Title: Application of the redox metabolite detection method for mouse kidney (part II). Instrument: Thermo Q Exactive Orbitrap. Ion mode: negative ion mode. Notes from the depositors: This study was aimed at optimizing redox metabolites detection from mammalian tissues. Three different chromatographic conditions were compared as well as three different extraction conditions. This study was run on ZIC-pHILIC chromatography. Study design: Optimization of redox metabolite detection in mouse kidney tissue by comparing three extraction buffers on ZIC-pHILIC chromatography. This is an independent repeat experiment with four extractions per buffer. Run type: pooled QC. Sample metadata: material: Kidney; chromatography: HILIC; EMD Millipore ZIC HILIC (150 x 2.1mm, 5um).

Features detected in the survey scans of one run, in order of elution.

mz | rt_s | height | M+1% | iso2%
395.173 | 259 | 2.0e5 | - | -
76.970 | 260 | 8.1e5 | - | -
380.987 | 260 | 6.5e5 | - | -
417.951 | 260 | 3.2e5 | - | -
852.582 | 260 | 2.5e5 | - | -
394.908 | 260 | 2.2e5 | - | -
135.057 | 260 | 1.9e5 | - | -
277.944 | 260 | 1.9e5 | - | -
295.885 | 260 | 1.8e5 | - | -
261.996 | 260 | 1.7e5 | - | -
344.036 | 260 | 1.7e5 | - | -
130.931 | 260 | 1.7e5 | - | -
228.205 | 260 | 1.6e5 | - | -
241.217 | 261 | 3.5e5 | - | -
95.980 | 261 | 6.9e5 | - | -
763.566 | 261 | 3.4e5 | - | -
221.030 | 261 | 3.1e5 | - | -
198.977 | 261 | 2.2e5 | - | -
427.940 | 261 | 2.2e5 | - | -
456.940 | 261 | 2.1e5 | - | -
235.171 | 261 | 1.3e5 | - | -
494.891 | 261 | 1.2e5 | - | -
226.009 | 261 | 1.2e5 | - | -
161.009 | 263 | 2.4e5 | - | -
531.943 | 263 | 2.1e5 | - | -
124.987 | 263 | 2.1e5 | - | -
137.036 | 263 | 1.6e5 | - | -
88.004 | 263 | 1.1e5 | - | -
312.172 | 263 | 1.1e5 | - | -
337.151 | 263 | 1.1e5 | - | -
587.996 | 263 | 9.9e4 | - | -
395.995 | 264 | 1.9e5 | - | -
399.961 | 264 | 7.8e4 | - | -
199.170 | 266 | 7.1e5 | - | -
286.919 | 266 | 6.7e5 | - | -
116.960 | 266 | 5.7e5 | - | -
350.009 | 266 | 4.7e5 | - | -
120.999 | 266 | 3.4e5 | - | -
287.041 | 266 | 3.1e5 | - | -
553.004 | 266 | 2.4e5 | - | -
157.087 | 266 | 2.1e5 | - | -
335.135 | 266 | 2.0e5 | - | -
343.968 | 266 | 1.9e5 | - | -
227.129 | 266 | 1.5e5 | - | -
284.268 | 266 | 1.4e5 | - | -
395.015 | 266 | 1.4e5 | - | -
306.020 | 266 | 1.1e5 | - | -
96.985 | 266 | 1.0e5 | - | -
243.051 | 266 | 8.8e4 | - | -
351.012 | 267 | 4.8e5 | - | -
282.252 | 267 | 3.1e5 | - | -
222.982 | 267 | 1.8e5 | - | -
217.120 | 267 | 1.6e5 | - | -
205.160 | 267 | 1.6e5 | - | -
233.981 | 267 | 1.5e5 | - | -
358.199 | 267 | 1.4e5 | - | -
372.957 | 267 | 1.4e5 | - | -
795.564 | 267 | 1.2e5 | - | -
499.971 | 267 | 1.0e5 | - | -
274.997 | 267 | 9.4e4 | - | -
131.035 | 267 | 8.2e4 | - | -
325.998 | 267 | 8.2e4 | - | -
379.979 | 268 | 1.3e5 | - | -
101.061 | 269 | 3.7e5 | - | -
866.561 | 269 | 2.3e5 | - | -
154.087 | 269 | 1.9e5 | - | -
367.007 | 269 | 1.9e5 | - | -
144.997 | 269 | 1.5e5 | - | -
818.560 | 269 | 1.4e5 | - | -
240.086 | 269 | 1.3e5 | - | -
381.991 | 269 | 1.3e5 | - | -
394.878 | 269 | 1.2e5 | - | -
185.969 | 269 | 1.1e5 | - | -
275.033 | 269 | 9.5e4 | - | -
297.883 | 269 | 9.1e4 | - | -
661.123 | 270 | 1.2e5 | - | -
138.002 | 270 | 5.6e5 | - | -
325.185 | 270 | 4.6e5 | 28 | -
111.009 | 270 | 4.2e5 | - | -
147.066 | 270 | 3.9e5 | - | -
256.237 | 270 | 3.8e5 | - | -
259.018 | 270 | 2.8e5 | - | -
87.045 | 270 | 2.6e5 | - | -
394.923 | 270 | 2.3e5 | - | -
261.150 | 270 | 1.7e5 | - | -
269.248 | 270 | 1.6e5 | - | -
72.970 | 270 | 1.5e5 | - | -
244.130 | 270 | 1.3e5 | - | -
116.935 | 270 | 1.0e5 | - | -
261.055 | 270 | 1.0e5 | - | -
394.755 | 270 | 9.7e4 | - | -
366.988 | 270 | 8.9e4 | - | -
382.983 | 270 | 8.7e4 | - | -
585.031 | 271 | 8.6e4 | - | -
183.000 | 272 | 4.1e5 | - | -
135.051 | 272 | 2.8e5 | - | -
123.902 | 272 | 2.2e5 | - | -
820.575 | 272 | 1.6e5 | - | -
764.570 | 272 | 1.6e5 | - | -
814.923 | 272 | 1.2e5 | - | -
